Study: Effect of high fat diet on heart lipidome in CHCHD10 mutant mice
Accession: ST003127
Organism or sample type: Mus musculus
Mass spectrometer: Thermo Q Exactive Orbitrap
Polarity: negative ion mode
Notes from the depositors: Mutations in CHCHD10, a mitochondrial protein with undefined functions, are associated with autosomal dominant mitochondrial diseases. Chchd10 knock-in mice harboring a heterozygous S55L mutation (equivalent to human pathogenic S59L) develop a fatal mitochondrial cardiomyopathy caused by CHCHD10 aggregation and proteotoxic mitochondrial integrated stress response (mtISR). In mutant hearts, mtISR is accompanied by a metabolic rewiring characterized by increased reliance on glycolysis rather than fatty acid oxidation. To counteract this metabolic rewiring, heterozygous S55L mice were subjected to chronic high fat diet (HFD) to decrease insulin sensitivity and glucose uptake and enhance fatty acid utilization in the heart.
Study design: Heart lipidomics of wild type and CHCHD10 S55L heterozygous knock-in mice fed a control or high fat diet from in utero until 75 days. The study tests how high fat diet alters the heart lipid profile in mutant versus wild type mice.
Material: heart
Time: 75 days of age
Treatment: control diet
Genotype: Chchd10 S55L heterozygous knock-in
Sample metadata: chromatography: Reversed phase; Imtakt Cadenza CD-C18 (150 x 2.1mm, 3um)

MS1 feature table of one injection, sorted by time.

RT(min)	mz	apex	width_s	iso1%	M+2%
6.36	947.611	1.5e5	7	40	-
6.36	1048.658	1.5e5	8	-	-
6.36	548.302	8.9e4	8	-	-
6.36	255.232	8.0e4	7	-	-
6.36	928.089	7.3e4	5	-	-
6.36	1116.647	7.2e4	5	-	-
6.36	1065.646	6.1e4	7	-	-
6.38	537.256	5.3e5	8	22	-
6.38	905.565	4.1e5	6	47	-
6.38	927.547	2.2e5	6	50	-
6.38	582.237	1.8e5	8	26	-
6.38	572.238	1.4e5	7	26	-
6.38	553.230	7.5e4	7	-	-
6.38	593.206	5.9e4	6	-	-
6.38	713.352	5.8e4	7	-	-
6.38	995.534	5.6e4	5	-	-
6.38	672.214	5.0e4	6	-	-
6.38	646.211	4.9e4	4	-	-
6.38	346.056	4.8e4	12	-	-
6.38	1109.601	4.5e4	5	-	-
6.38	424.178	4.3e4	11	-	-
6.40	588.253	4.0e5	8	33	-
6.40	550.256	1.6e5	8	37	-
6.40	510.237	1.6e5	8	-	-
6.40	536.238	1.4e5	8	-	-
6.40	656.241	1.3e5	7	19	-
6.40	650.224	1.2e5	7	-	-
6.40	605.245	1.0e5	7	-	-
6.40	604.227	9.0e4	8	-	-
6.40	552.203	7.5e4	7	-	-
6.40	556.303	7.1e4	5	-	-
6.40	512.233	6.2e4	6	-	-
6.40	597.200	5.3e4	7	-	-
6.42	673.231	4.5e4	5	-	-
6.44	395.247	5.0e4	7	-	-
6.46	938.624	2.6e5	7	54	-
6.46	608.357	1.9e5	8	50	-
6.46	960.605	1.8e5	7	53	-
6.46	295.228	1.6e5	8	16	-
6.46	393.241	1.5e5	12	-	-
6.48	489.277	1.0e5	7	-	-
6.48	584.358	9.1e4	7	-	-
6.48	574.317	6.0e4	8	-	-
6.48	673.283	5.6e4	9	-	-
6.48	549.308	5.5e4	9	-	-
6.48	1129.639	5.5e4	5	-	-
6.48	655.250	5.3e4	7	-	-
6.48	559.271	5.1e4	7	-	-
6.48	757.287	4.6e4	8	-	-
6.49	401.086	3.5e5	8	22	-
6.49	583.315	3.1e5	8	26	-
6.49	615.295	3.0e5	8	34	-
6.49	543.296	2.7e5	8	29	38
6.49	569.297	2.2e5	8	-	-
6.49	605.297	2.1e5	8	18	-
6.49	626.266	2.0e5	7	23	25
6.49	552.319	1.8e5	8	-	-
6.49	329.047	1.6e5	6	-	-
6.49	689.300	1.6e5	8	38	-
6.49	637.287	1.5e5	8	-	-
6.49	1061.652	1.3e5	7	42	-
6.49	638.305	1.2e5	9	18	-
6.49	586.289	1.1e5	8	-	-
6.49	585.263	1.1e5	9	-	-
6.49	630.262	1.1e5	7	-	-
6.49	582.342	1.0e5	9	-	-
6.49	992.659	9.6e4	3	-	-
6.49	1078.640	8.6e4	5	-	-
6.49	631.261	8.3e4	12	-	-
6.49	1009.638	8.3e4	5	-	-
6.49	706.291	7.9e4	7	-	-
6.49	610.203	7.6e4	6	-	-
6.49	931.580	7.1e4	13	-	-
6.49	1065.994	6.1e4	18	-	-
6.49	690.005	6.1e4	20	-	-
6.49	1024.594	6.0e4	5	-	-
6.49	485.057	5.7e4	7	-	-
6.49	684.289	5.4e4	3	-	-
6.49	225.040	5.0e4	8	-	-
6.49	650.949	4.9e4	8	-	-
6.49	649.953	4.3e4	7	-	-
6.51	447.092	5.1e5	8	24	9
6.51	986.621	4.8e5	7	58	17
6.51	563.272	3.6e5	9	33	6
6.51	1006.687	2.0e5	8	40	-
6.51	970.677	1.5e5	6	-	-
6.51	694.993	1.4e5	43	42	-
6.51	1054.608	1.1e5	8	-	-
6.51	1013.730	1.1e5	8	-	-
6.51	633.268	9.1e4	8	-	-
6.51	288.292	8.6e4	6	-	-
6.51	483.325	8.3e4	6	-	-
6.51	1002.594	7.5e4	6	-	-
6.51	653.250	6.3e4	8	-	-
6.51	1113.623	6.2e4	5	-	-
6.51	587.264	6.2e4	7	-	-
6.51	705.274	6.1e4	7	-	-
6.51	1091.644	5.6e4	5	-	-
6.51	548.333	5.5e4	6	-	-
6.51	676.239	4.7e4	15	-	-
6.53	592.362	3.6e5	9	26	-
6.53	957.594	3.1e5	6	41	9
6.53	614.269	2.5e5	14	25	-
6.53	576.272	1.4e5	7	37	-
6.53	979.577	1.3e5	7	-	-
6.53	562.254	1.1e5	9	-	-
6.53	506.289	1.1e5	5	-	-
6.53	536.253	1.1e5	10	-	-
6.53	611.284	8.7e4	9	-	-
6.53	963.632	8.3e4	5	-	-
6.53	504.309	7.0e4	6	-	-
6.53	619.223	6.6e4	8	-	-
6.53	281.248	6.4e4	7	-	-
6.53	1123.619	5.7e4	8	-	-
6.55	1085.665	2.3e5	7	76	-
6.55	683.282	2.1e5	14	-	-
6.55	608.252	1.5e5	9	44	-
6.55	682.256	9.3e4	11	-	-
6.55	1168.588	7.6e4	3	-	-
6.55	623.217	4.8e4	9	-	-
6.55	439.273	4.4e4	10	-	-
6.57	1107.647	2.8e5	7	75	-
6.57	1078.618	1.7e5	6	-	-
6.57	751.270	1.3e5	12	-	-
6.57	598.253	9.7e4	10	-	-
6.57	663.290	7.3e4	5	-	-
6.57	1175.633	6.8e4	7	-	-
6.57	938.997	6.0e4	7	-	-
6.59	1199.648	4.7e5	6	61	-
6.59	1221.629	2.8e5	6	54	24
6.59	1100.603	2.8e5	6	57	19
6.59	719.280	2.2e5	8	28	-
6.59	657.279	1.9e5	11	32	32
6.59	699.244	1.7e5	9	-	-
6.59	701.246	1.3e5	6	-	-
6.59	464.314	1.1e5	9	-	-
6.59	819.256	6.3e4	11	-	-
6.59	700.272	5.9e4	8	-	-
6.59	207.139	5.3e4	10	-	-
6.59	514.307	5.3e4	7	-	-
6.59	242.176	5.3e4	9	-	-
6.59	1094.652	4.9e4	5	-	-
6.59	362.875	4.8e4	6	-	-
6.59	283.264	4.4e4	12	-	-
6.61	684.299	4.9e5	9	38	-
6.61	729.278	2.1e5	9	39	-
6.61	803.283	1.6e5	9	35	-
6.61	698.239	1.5e5	11	-	-
6.61	592.325	1.0e5	9	-	-
6.61	797.266	8.9e4	9	-	-
6.61	769.234	8.1e4	8	-	-
6.61	694.243	7.5e4	7	-	-
6.61	697.357	7.3e4	7	-	-
6.61	248.922	6.9e4	13	-	-
6.61	688.208	6.5e4	6	35	-
6.63	735.296	4.7e5	9	40	9
6.63	752.286	1.4e5	8	23	-
6.63	766.227	9.1e4	11	70	-
6.63	697.288	6.8e4	7	-	-
6.63	725.266	6.8e4	9	-	-
6.63	871.270	6.5e4	7	-	-
6.63	511.304	5.8e4	6	-	-
6.63	820.272	5.0e4	6	-	-
6.63	787.267	4.6e4	9	-	-
6.65	1124.626	5.1e4	6	-	-
6.69	681.297	4.1e5	7	36	6
6.69	671.268	2.7e5	7	37	32
6.69	595.319	6.3e4	9	47	-
6.69	459.294	6.1e4	20	30	-
6.69	609.278	6.0e4	9	20	-
6.73	390.269	4.3e5	8	22	4
6.73	550.352	1.9e5	8	33	-
6.75	526.352	4.9e5	8	28	-
6.75	594.340	6.2e4	8	38	-
6.77	621.335	2.8e5	10	-	-
6.77	622.337	1.9e5	8	30	8
6.77	504.310	1.2e5	10	24	-
6.77	571.337	7.0e4	8	30	-
6.77	690.324	5.1e4	8	-	-
6.77	494.326	4.4e4	8	29	-
6.85	620.357	5.0e4	11	36	-
6.87	580.363	9.4e4	8	39	-
6.89	511.304	5.4e5	8	25	6
6.89	552.368	2.7e5	10	31	8
6.89	521.262	2.7e5	8	26	6
6.89	572.259	2.4e5	8	27	6
6.89	556.243	9.5e4	8	17	-
6.89	494.242	9.3e4	8	26	41
6.89	640.247	8.6e4	8	27	-
6.89	534.261	8.6e4	8	27	-
6.89	873.575	7.6e4	6	41	-
6.89	520.245	7.5e4	8	-	-
6.89	589.250	7.0e4	10	32	-
6.89	694.431	6.8e4	11	35	-
6.89	918.990	4.7e4	6	-	-
6.91	566.242	8.2e4	8	31	-
6.91	895.558	6.8e4	6	49	-
6.91	634.230	5.7e4	8	32	-
6.91	579.292	5.3e4	8	28	-
6.91	588.233	4.7e4	8	-	-
7.01	283.264	4.7e4	11	-	-
7.03	534.282	6.6e4	9	31	-
7.05	530.287	4.1e5	10	27	5
7.05	547.278	1.8e5	9	23	6
7.05	598.275	1.5e5	9	27	-
7.05	438.300	1.5e5	9	24	-
7.05	520.258	6.2e4	9	-	-
7.05	592.258	5.7e4	7	29	-
7.05	560.277	5.6e4	10	26	-
7.05	666.263	5.4e4	11	33	-
7.05	582.260	5.1e4	10	27	-
7.05	546.261	4.9e4	9	-	-
7.05	615.267	4.8e4	10	-	-
7.13	271.228	7.9e4	10	20	-
7.13	492.310	5.8e4	10	38	-
7.15	585.353	1.2e5	10	30	7
7.15	558.335	6.3e4	10	-	-
7.15	508.342	4.9e4	11	-	-
7.17	636.351	2.2e5	11	31	8
7.17	704.338	7.6e4	11	33	-
7.17	653.342	5.6e4	10	-	-
7.19	464.316	1.2e5	10	33	-
7.21	550.318	6.4e4	7	28	-
7.24	613.337	7.2e4	9	25	-
7.24	437.268	5.0e4	13	27	-
7.26	594.379	8.8e4	10	38	-
7.32	242.944	4.5e4	47	-	-
7.40	840.312	1.0e5	4	-	-
7.40	450.300	5.0e4	6	-	-
7.42	834.295	1.3e5	15	-	-
7.42	755.297	1.0e5	12	-	-
7.42	756.307	1.0e5	7	-	-
7.42	1211.684	7.5e4	10	-	-
7.42	705.310	6.8e4	18	-	-
7.42	642.296	6.2e4	5	-	-
7.44	297.243	3.8e5	8	21	-
7.44	626.320	3.7e5	14	36	35
7.44	1175.686	1.5e5	10	-	-
7.44	1295.689	1.3e5	13	70	-
7.44	1289.669	1.1e5	9	-	-
7.44	767.312	1.0e5	14	-	-
7.44	773.328	9.6e4	15	-	-
7.44	236.105	9.4e4	9	-	-
7.44	738.276	9.4e4	14	-	-
7.44	608.356	8.0e4	5	-	-
7.46	1081.696	3.7e5	9	60	46
7.46	705.341	3.6e5	14	-	-
7.46	716.292	3.5e5	12	41	33
7.46	612.351	2.0e5	8	27	-
7.46	682.342	1.8e5	10	25	-
7.46	576.332	1.0e5	8	-	-
7.46	568.004	1.0e5	10	-	-
7.46	1258.631	9.4e4	6	95	-
7.46	709.441	9.1e4	13	60	-
7.46	669.410	5.4e4	10	-	-
7.46	727.337	5.1e4	12	-	-
7.46	750.330	5.0e4	13	-	-
7.48	698.320	5.2e5	13	35	-
7.48	652.324	5.1e5	12	-	-
7.48	1227.700	3.8e5	12	66	20
7.48	713.284	3.0e5	12	58	12
7.48	720.311	2.1e5	15	-	-
7.48	1143.695	1.9e5	9	64	-
7.48	1466.973	1.7e5	39	-	-
7.48	1244.687	1.7e5	12	64	-
7.48	612.388	1.2e5	12	-	-
7.48	1190.643	1.2e5	8	99	-
7.48	1217.671	8.2e4	12	-	-
7.49	1176.701	3.1e5	9	56	-
7.49	1221.681	2.0e5	8	69	-
7.49	1149.685	1.8e5	9	53	56
7.49	1003.674	1.6e5	8	66	-
7.49	668.287	7.9e4	12	-	-
7.49	709.290	7.4e4	8	58	-
7.49	1290.674	5.2e4	7	-	-
7.51	653.341	4.7e5	14	30	-
7.51	688.320	2.7e5	14	22	-
7.51	772.324	2.7e5	15	-	-
7.51	766.308	2.2e5	15	-	-
7.51	271.228	1.8e5	9	-	-
7.51	694.307	1.5e5	10	-	-
7.51	1243.673	1.0e5	9	-	-
7.51	283.264	1.0e5	7	-	-
7.51	1312.673	8.3e4	9	-	-
7.51	656.377	6.5e4	8	-	-
7.53	788.299	1.2e5	16	-	-
7.53	781.273	1.1e5	14	74	-
7.53	706.343	8.5e4	15	-	-
7.53	611.368	7.1e4	14	-	-
7.53	669.315	6.9e4	14	-	-
7.53	696.306	6.5e4	18	-	-
7.53	848.549	4.9e4	14	-	-
7.53	1193.693	4.3e4	10	-	-
7.55	721.328	1.8e5	11	34	-
7.55	840.312	9.8e4	9	-	-
7.55	736.278	8.1e4	15	-	-
7.55	662.365	7.4e4	6	-	-
7.55	670.331	6.9e4	8	-	-
7.55	835.301	6.8e4	5	-	-
7.55	711.297	6.0e4	18	-	-
7.55	1166.992	5.9e4	14	-	-
7.55	642.296	4.8e4	7	-	-
7.57	643.311	6.9e4	18	-	-
7.57	506.325	5.5e4	8	-	-
7.57	850.268	4.8e4	7	-	-
7.57	737.304	4.8e4	6	56	-
7.59	789.314	9.0e4	9	-	-
7.59	849.263	5.2e4	7	-	-
7.59	762.296	4.5e4	6	-	-
7.61	603.114	2.6e5	7	32	16
7.61	513.064	2.4e5	7	27	9
7.61	593.085	1.7e5	8	32	51
7.61	450.299	1.3e5	8	19	-
7.61	671.102	1.1e5	8	37	14
7.61	329.047	5.5e4	6	-	-
7.61	387.035	5.2e4	6	-	-
7.61	665.356	4.8e4	15	-	-
7.63	564.332	4.5e4	16	-	-
7.71	575.329	8.9e4	9	-	-
7.71	692.451	5.0e4	9	-	-
7.73	602.349	2.6e5	9	33	-
7.73	608.253	6.6e4	5	-	-
7.73	689.377	5.1e4	9	-	-
7.73	685.246	5.0e4	15	-	-
7.75	1003.674	3.1e5	11	65	25
7.75	984.150	1.4e5	7	-	-
7.75	695.245	8.2e4	7	-	-
7.75	480.032	7.8e4	9	-	-
7.75	649.249	6.5e4	13	-	-
7.75	438.318	5.3e4	6	-	-
7.75	768.233	4.9e4	14	-	-
7.77	578.287	5.4e5	9	22	-
7.77	610.267	4.9e5	9	27	-
7.77	538.268	4.7e5	12	28	31
7.77	1464.925	2.7e5	7	-	-
7.77	621.238	2.3e5	9	44	-
7.77	1442.942	2.2e5	6	63	-
7.77	1081.586	1.7e5	9	42	-
7.77	1486.909	1.7e5	8	79	35
7.77	283.264	1.6e5	9	17	-
7.77	650.223	1.2e5	9	43	-
7.77	1103.567	1.2e5	9	52	-
7.77	1113.566	1.1e5	8	-	-
7.77	1041.567	8.5e4	9	60	-
7.77	1046.600	8.5e4	8	73	-
7.77	1063.556	8.4e4	6	-	-
7.77	594.290	8.4e4	11	-	-
7.77	480.582	8.3e4	8	-	-
7.77	672.337	8.2e4	7	-	-
7.77	627.258	7.7e4	12	-	-
7.77	623.245	7.3e4	13	-	-
7.77	1135.556	6.9e4	7	112	-
7.77	828.357	6.7e4	8	-	-
7.77	639.284	6.4e4	13	-	-
7.77	1150.514	6.1e4	8	-	-
7.77	480.025	5.8e4	7	-	-
7.77	607.259	5.8e4	11	-	-
7.77	634.882	5.8e4	13	-	-
7.77	362.875	5.1e4	8	-	-
7.77	658.227	5.0e4	12	-	-
7.77	814.229	4.9e4	11	-	-
7.79	564.270	4.0e5	11	-	-
7.79	1051.596	3.8e5	9	57	21
7.79	684.272	3.3e5	13	31	8
7.79	1068.585	2.8e5	9	52	17
7.79	633.277	2.6e5	13	27	-
7.79	999.583	2.4e5	7	52	30
7.79	632.258	2.3e5	12	-	-
7.79	625.230	1.7e5	9	43	-
7.79	628.240	1.6e5	11	31	44
7.79	1045.579	1.6e5	6	-	-
7.79	605.174	1.4e5	7	62	52
7.79	1014.538	1.3e5	9	71	-
7.79	1119.586	1.3e5	9	67	-
7.79	1067.568	1.0e5	12	-	-
7.79	544.280	9.1e4	9	-	-
7.79	1082.529	7.5e4	7	85	-
7.79	667.395	7.4e4	9	-	-
7.79	543.305	7.0e4	12	-	-
7.79	761.207	7.0e4	12	67	-
7.79	650.950	5.4e4	19	-	-
7.79	675.215	5.0e4	11	-	-
7.79	592.324	4.9e4	11	-	-
7.79	309.171	4.6e4	8	-	-
7.81	600.268	3.1e5	13	27	-
7.81	678.255	2.7e5	11	28	-
7.81	231.932	2.5e5	13	-	-
7.81	580.234	2.1e5	11	32	50
7.81	693.219	1.6e5	9	39	-
7.81	700.246	1.2e5	11	-	-
7.81	752.259	1.1e5	14	-	-
7.81	1071.661	1.0e5	11	70	-
7.81	648.222	7.8e4	11	-	-
7.81	689.225	7.7e4	8	33	-
7.81	1187.569	6.6e4	9	-	-
7.81	647.225	6.2e4	8	-	-
7.81	570.279	6.1e4	11	-	-
7.81	1062.565	5.3e4	7	-	-
7.81	736.242	5.2e4	9	-	-
7.83	606.256	1.8e5	13	-	-
